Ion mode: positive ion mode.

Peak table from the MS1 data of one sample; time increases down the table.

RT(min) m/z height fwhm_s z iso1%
16.45 145.959 1.2e1 5 - -
16.45 113.014 1.2e1 4 - -
16.46 662.648 4.9e1 3 - -
16.46 651.674 3.1e1 4 - -
16.46 537.511 3.0e1 5 - -
16.46 659.633 2.9e1 6 - -
16.46 243.893 1.8e1 5 - -
16.46 565.557 4.2e1 13 - -
16.46 609.611 3.9e1 7 - -
16.46 663.657 3.6e1 11 - -
16.46 526.530 3.6e1 3 - -
16.46 670.634 3.1e1 4 - -
16.46 669.612 2.2e1 7 - -
16.46 743.694 1.7e1 4 - -
16.46 149.024 9.1e0 4 - -
16.47 644.617 5.1e1 7 - -
16.47 674.649 3.8e1 7 - -
16.47 684.635 2.7e1 10 - -
16.47 520.481 2.7e1 4 - -
16.47 737.701 1.5e1 4 - -
16.48 621.612 4.4e1 4 - -
16.48 645.607 4.2e1 10 - -
16.48 676.675 3.9e1 6 - -
16.48 445.328 2.9e1 9 - -
16.48 749.549 2.7e1 3 - -
16.48 429.321 2.1e1 5 - -
16.48 530.474 1.6e1 3 - -
16.48 136.028 1.4e1 6 - -
16.49 579.562 3.8e1 8 - -
16.49 563.534 3.7e1 8 - -
16.49 520.494 2.4e1 10 - -
16.49 555.573 2.1e1 7 - -
16.49 751.526 1.7e1 6 - -
16.49 523.373 1.2e1 4 - -
16.50 610.637 4.8e1 5 - -
16.50 562.540 4.8e1 4 - -
16.50 525.522 2.6e1 10 - -
16.50 273.172 2.5e1 8 - -
16.50 407.332 2.3e1 3 - -
16.50 710.666 1.9e1 4 - -
16.50 517.443 1.7e1 4 - -
16.50 542.453 1.5e1 3 - -
16.50 105.960 1.4e1 9 - -
16.51 551.541 3.5e1 16 - -
16.51 589.546 3.3e1 7 - -
16.51 549.520 3.1e1 4 - -
16.51 692.706 2.7e1 5 - -
16.51 724.696 2.6e1 5 - -
16.51 750.543 2.5e1 4 - -
16.51 705.530 2.4e1 9 - -
16.51 341.272 2.2e1 4 - -
16.51 487.371 2.1e1 2 - -
16.51 708.509 1.3e1 6 - -
16.51 410.354 1.1e1 5 - -
16.51 541.436 1.1e1 2 - -
16.52 574.527 3.9e1 14 - -
16.52 652.654 3.9e1 5 - -
16.52 577.559 3.6e1 4 - -
16.52 522.498 3.1e1 6 - -
16.52 561.509 2.8e1 12 - -
16.52 612.648 2.2e1 3 - -
16.52 559.507 1.7e1 5 - -
16.52 624.641 4.7e1 3 - -
16.52 357.266 3.9e1 18 - -
16.52 673.642 2.8e1 13 - -
16.52 547.492 2.4e1 7 - -
16.52 612.187 2.3e1 8 - -
16.52 443.335 2.0e1 10 - -
16.52 149.029 1.9e1 6 - -
16.52 394.355 1.0e1 5 - -
16.53 610.193 5.1e1 7 - -
16.53 595.591 4.1e1 7 - -
16.53 704.693 3.0e1 7 - -
16.53 693.475 2.4e1 2 - -
16.53 498.500 2.2e1 6 - -
16.53 541.553 2.0e1 5 - -
16.53 738.709 1.8e1 4 - -
16.53 558.502 1.8e1 6 - -
16.53 583.488 1.7e1 6 - -
16.53 927.249 1.7e1 4 - -
16.54 610.623 4.9e1 19 - -
16.54 406.337 4.4e1 19 - -
16.54 521.485 2.4e1 12 - -
16.54 561.521 2.3e1 5 - -
16.54 528.436 2.3e1 5 - -
16.54 577.401 1.7e1 4 - -
16.54 145.959 1.5e1 5 - -
16.54 384.348 1.3e1 4 - -
16.54 817.651 9.5e0 5 - -
16.55 605.577 4.8e1 6 - -
16.55 607.597 4.4e1 4 - -
16.55 535.505 2.7e1 3 - -
16.55 557.484 1.8e1 6 - -
16.55 124.091 1.3e1 7 - -
16.56 623.629 3.5e1 6 - -
16.56 655.589 3.4e1 6 - -
16.56 642.601 3.3e1 5 - -
16.56 401.295 3.2e1 6 - -
16.56 512.512 3.0e1 4 - -
16.56 496.475 2.6e1 7 - -
16.56 575.534 2.6e1 3 - -
16.56 696.646 2.5e1 8 - -
16.56 570.605 2.2e1 11 - -
16.56 625.653 2.2e1 4 - -
16.56 542.562 2.2e1 6 - -
16.56 105.957 1.2e1 6 - -
16.56 136.023 1.2e1 3 - -
16.57 624.629 4.7e1 3 - -
16.57 526.539 4.1e1 5 - -
16.57 588.547 4.1e1 14 - -
16.57 597.629 2.5e1 8 - -
16.57 750.524 2.0e1 7 - -
16.57 736.693 1.8e1 4 - -
16.57 509.484 1.5e1 5 - -
16.57 327.260 1.5e1 4 - -
16.57 567.462 1.2e1 5 - -
16.57 633.599 4.6e1 7 - -
16.57 637.638 4.3e1 7 - -
16.57 553.555 3.2e1 6 - -
16.57 600.549 2.7e1 4 - -
16.57 519.461 2.1e1 6 - -
16.57 470.463 1.4e1 6 - -
16.58 612.521 3.6e1 5 - -
16.58 537.516 3.4e1 5 - -
16.58 678.694 3.0e1 4 - -
16.58 683.618 2.6e1 3 - -
16.58 669.626 2.5e1 8 - -
16.58 313.242 2.3e1 3 - -
16.58 697.628 2.1e1 3 - -
16.58 478.439 1.5e1 5 - -
16.58 481.460 1.3e1 7 - -
16.58 715.193 1.2e1 4 - -
16.59 658.625 4.6e1 3 - -
16.59 538.528 4.6e1 5 - -
16.59 562.540 4.2e1 7 - -
16.59 684.651 2.7e1 5 - -
16.59 143.967 2.4e1 5 - -
16.59 700.691 2.2e1 4 - -
16.59 790.583 1.2e1 6 - -
16.60 661.633 4.7e1 10 - -
16.60 524.515 4.7e1 4 - -
16.60 657.608 4.1e1 6 - -
16.60 670.627 3.0e1 10 - -
16.60 529.427 2.8e1 4 - -
16.60 599.532 2.7e1 6 - -
16.60 523.505 2.6e1 5 - -
16.60 556.583 2.6e1 4 - -
16.60 681.631 2.5e1 3 - -
16.60 429.326 2.2e1 9 - -
16.60 511.503 2.0e1 7 - -
16.60 719.535 1.6e1 3 - -
16.60 102.097 1.2e1 6 - -
16.61 648.649 3.9e1 5 - -
16.61 609.601 3.5e1 3 - -
16.61 698.649 2.7e1 4 - -
16.61 927.282 1.3e1 5 - -
16.62 610.186 3.0e1 3 - -
16.62 102.129 2.6e1 30 - -
16.62 530.473 2.0e1 8 - -
16.62 557.468 1.8e1 4 - -
16.62 424.361 1.4e1 8 - -
16.62 331.208 1.3e1 3 - -
16.62 380.342 1.2e1 4 - -
16.63 579.572 4.0e1 4 - -
16.63 659.611 3.9e1 5 - -
16.63 617.588 3.7e1 5 - -
16.63 591.571 3.5e1 5 - -
16.63 677.655 3.3e1 4 - -
16.63 537.525 3.0e1 6 - -
16.63 525.516 2.9e1 8 - -
16.63 217.108 2.7e1 14 - -
16.63 143.963 2.0e1 2 - -
16.63 612.650 2.0e1 5 - -
16.63 528.559 1.5e1 4 - -
16.63 339.348 1.4e1 4 - -
16.63 186.987 1.1e1 3 - -
16.63 629.578 3.4e1 6 - -
16.63 676.679 3.3e1 5 - -
16.63 536.524 3.1e1 6 - -
16.63 136.030 1.5e1 3 - -
16.64 575.535 3.3e1 5 - -
16.64 534.505 3.0e1 16 - -
16.64 615.571 2.7e1 6 - -
16.64 443.340 2.7e1 8 - -
16.64 508.484 2.6e1 5 - -
16.64 740.679 2.3e1 3 - -
16.64 555.574 1.9e1 9 - -
16.64 728.692 1.9e1 4 - -
16.64 336.328 1.3e1 4 - -
16.64 679.471 1.3e1 4 - -
16.65 512.517 2.6e1 9 1 41
16.65 506.471 1.7e1 5 - -
16.65 669.592 1.6e1 5 - -
16.66 522.510 3.0e1 9 - -
16.66 528.426 2.4e1 4 - -
16.67 552.547 4.9e1 6 - -
16.67 609.610 4.3e1 7 - -
16.67 526.534 2.9e1 7 - -
16.67 625.657 1.8e1 4 - -
16.67 749.739 1.8e1 5 - -
16.67 723.687 1.7e1 6 - -
16.68 436.354 4.9e1 4 - -
16.68 548.522 4.0e1 11 - -
16.68 642.599 3.1e1 8 - -
16.68 445.319 2.5e1 5 - -
16.68 532.480 1.9e1 5 - -
16.68 605.403 9.1e0 5 - -
16.68 646.633 4.9e1 8 - -
16.68 607.590 4.6e1 10 - -
16.68 564.561 4.5e1 3 - -
16.68 605.581 4.1e1 4 - -
16.68 672.653 2.8e1 9 - -
16.68 519.453 1.6e1 4 - -
16.69 554.563 4.3e1 5 - -
16.69 630.603 3.9e1 5 - -
16.69 510.506 2.8e1 7 - -
16.69 613.566 2.3e1 5 - -
16.69 708.520 1.9e1 4 - -
16.69 438.378 1.8e1 5 - -
16.69 441.358 1.5e1 3 - -
16.69 402.368 1.3e1 3 - -
16.70 578.571 4.5e1 4 - -
16.70 603.560 3.7e1 4 - -
16.70 710.689 3.2e1 7 - -
16.70 313.241 3.1e1 8 - -
16.70 629.591 3.0e1 3 - -
16.70 651.656 2.8e1 3 - -
16.70 556.576 2.0e1 4 - -
16.70 583.485 1.9e1 6 - -
16.70 757.667 1.4e1 5 - -
16.70 427.296 1.2e1 4 - -
16.71 666.679 4.3e1 5 - -
16.71 542.583 1.7e1 4 - -
16.71 495.465 1.7e1 7 - -
16.71 527.539 1.3e1 4 - -
16.71 143.968 1.3e1 4 - -
16.72 638.660 4.2e1 4 - -
16.72 549.512 3.7e1 5 - -
16.72 653.580 1.7e1 9 - -
16.72 124.087 1.0e1 4 - -
16.73 605.571 4.7e1 4 - -
16.73 581.590 3.4e1 6 - -
16.73 720.698 3.1e1 4 - -
16.73 685.638 2.5e1 10 - -
16.73 521.481 2.4e1 10 - -
16.73 702.532 1.8e1 5 - -
16.73 505.438 1.4e1 5 - -
16.73 579.558 4.2e1 13 - -
16.73 661.644 3.6e1 7 - -
16.73 385.298 3.3e1 21 - -
16.73 553.557 2.6e1 2 - -
16.73 597.619 2.4e1 3 - -
16.73 273.170 2.3e1 4 - -
16.73 547.509 2.1e1 5 - -
16.74 602.569 4.9e1 4 - -
16.74 674.640 4.4e1 3 - -
16.74 565.551 3.4e1 9 - -
16.74 615.549 3.2e1 8 - -
16.74 526.537 3.0e1 4 - -
16.74 763.545 2.4e1 3 - -
16.74 525.525 2.1e1 8 - -
16.74 527.427 1.6e1 7 - -
16.74 584.629 1.4e1 3 - -
16.75 621.613 4.6e1 17 - -
16.75 635.635 4.6e1 9 - -
16.75 633.602 4.5e1 9 - -
16.75 686.661 3.6e1 7 - -
16.75 567.571 3.4e1 9 - -
16.75 563.535 2.9e1 3 - -
16.75 520.477 2.2e1 5 - -
16.76 649.643 4.8e1 14 - -
16.76 581.576 4.0e1 4 - -
16.76 401.291 3.9e1 18 - -
16.76 601.545 3.5e1 13 - -
16.76 710.673 2.9e1 8 - -
16.76 537.517 2.8e1 10 - -
16.77 590.559 5.2e1 7 - -
16.77 568.584 5.0e1 9 - -
16.77 566.560 4.8e1 9 - -
16.77 574.532 3.5e1 6 - -
16.77 750.527 2.7e1 3 - -
16.77 599.529 2.6e1 3 - -
16.77 518.468 2.2e1 3 - -
16.77 112.088 2.2e1 16 - -
16.77 102.089 2.1e1 4 - -
16.77 489.354 2.0e1 5 - -
16.77 507.477 1.9e1 4 - -
16.77 597.521 1.7e1 5 - -
16.77 506.471 1.7e1 4 - -
16.77 639.541 1.5e1 5 - -
16.77 482.469 1.2e1 4 - -
16.78 561.509 3.6e1 7 - -
16.78 651.668 3.2e1 4 - -
16.78 718.686 3.1e1 5 - -
16.78 671.609 2.9e1 3 - -
16.78 655.594 2.8e1 6 - -
16.78 726.675 2.7e1 9 - -
16.78 570.470 2.6e1 3 - -
16.78 653.563 2.4e1 5 - -
16.78 682.627 2.2e1 5 - -
16.79 676.677 5.1e1 8 - -
16.79 602.555 4.3e1 4 - -
16.79 357.264 4.1e1 11 - -
16.79 663.478 3.8e1 10 - -
16.79 654.597 3.1e1 2 - -
16.79 696.658 3.1e1 4 - -
16.79 149.024 3.5e1 6 - -
16.79 670.626 3.3e1 6 - -
16.79 736.711 2.8e1 5 - -
16.79 436.346 2.2e1 4 - -
16.79 741.662 1.6e1 4 - -
16.79 149.938 1.2e1 6 - -
16.80 564.551 5.1e1 7 - -
16.80 645.622 2.4e1 2 - -
16.80 619.449 2.3e1 4 - -
16.81 660.645 5.2e1 3 - -
16.81 686.652 3.6e1 4 - -
16.81 600.549 3.0e1 4 - -
16.81 217.111 2.7e1 9 - -
16.81 261.138 1.7e1 2 - -
16.82 682.657 3.3e1 4 - -
16.82 635.628 3.2e1 3 - -
16.82 518.474 1.9e1 7 - -
16.82 556.465 1.7e1 4 - -
16.83 582.603 5.2e1 5 - -
16.83 562.534 4.3e1 9 - -
16.83 399.321 2.2e1 6 - -
16.83 530.457 2.0e1 4 - -
16.84 630.602 4.8e1 5 - -
16.84 692.683 4.4e1 6 - -
16.84 536.519 4.1e1 13 - -
16.84 570.600 2.9e1 6 - -
16.84 526.423 2.2e1 6 - -
16.84 124.092 1.1e1 9 - -
16.84 607.593 4.3e1 2 - -
16.84 406.331 3.8e1 5 - -
16.84 534.500 3.4e1 6 - -
16.84 508.494 2.9e1 4 - -
16.84 701.678 2.0e1 3 - -
16.84 470.466 1.8e1 4 - -
16.84 261.144 1.5e1 5 - -
16.85 631.606 3.5e1 4 - -
16.85 702.694 3.1e1 6 - -
16.85 583.609 2.7e1 6 - -
16.85 598.539 2.6e1 3 - -
16.85 112.091 2.3e1 8 - -
16.85 708.499 1.7e1 5 - -
16.85 527.538 1.4e1 4 - -
16.86 644.604 5.0e1 5 - -
16.86 550.538 4.7e1 9 - -
16.86 548.513 4.0e1 13 - -
16.86 535.505 2.7e1 7 - -
16.86 136.026 1.6e1 6 - -
16.86 500.517 1.0e1 4 - -
16.87 610.626 5.2e1 4 - -
16.87 642.588 3.7e1 10 - -
16.87 612.550 2.9e1 4 - -
16.87 696.669 2.6e1 5 - -
16.87 525.519 2.4e1 6 - -
16.87 273.169 2.1e1 14 - -
16.87 429.320 2.0e1 4 - -
16.87 679.553 1.6e1 4 - -
16.87 775.725 1.5e1 4 - -
16.88 595.600 4.7e1 10 - -
16.88 718.703 3.5e1 3 - -
16.88 656.602 3.3e1 11 - -
16.88 401.296 3.2e1 6 - -
16.88 575.531 3.0e1 7 - -
16.88 585.514 2.8e1 9 - -
16.88 523.492 2.4e1 3 - -
16.88 557.487 2.4e1 8 - -
16.88 691.508 1.8e1 5 - -
16.88 725.686 1.7e1 6 - -
16.88 170.101 1.3e1 9 - -
16.89 605.581 4.7e1 11 - -
16.89 538.532 4.5e1 14 - -
16.89 536.525 3.9e1 8 - -
16.89 102.132 2.4e1 4 - -
16.89 541.125 1.2e1 4 - -
16.90 617.574 3.7e1 4 - -
16.90 540.553 3.1e1 6 - -
16.90 720.705 2.9e1 5 - -
16.90 555.581 2.2e1 4 - -
16.90 545.478 1.8e1 5 - -
16.90 492.449 1.7e1 5 - -
16.90 568.585 5.2e1 9 - -
16.90 628.576 4.3e1 10 - -
16.90 563.532 3.6e1 17 - -
16.90 445.319 3.2e1 16 - -
16.90 740.705 1.9e1 4 - -
16.90 744.646 1.6e1 5 - -
16.90 505.454 1.6e1 2 - -
16.91 538.539 4.3e1 8 - -
16.91 182.192 4.2e1 8 - -
16.91 146.987 3.6e1 20 - -
16.91 508.483 2.7e1 3 - -
16.91 713.665 1.9e1 4 - -
16.91 170.106 1.2e1 4 - -
16.92 567.572 3.5e1 3 - -
16.92 676.667 3.4e1 5 - -
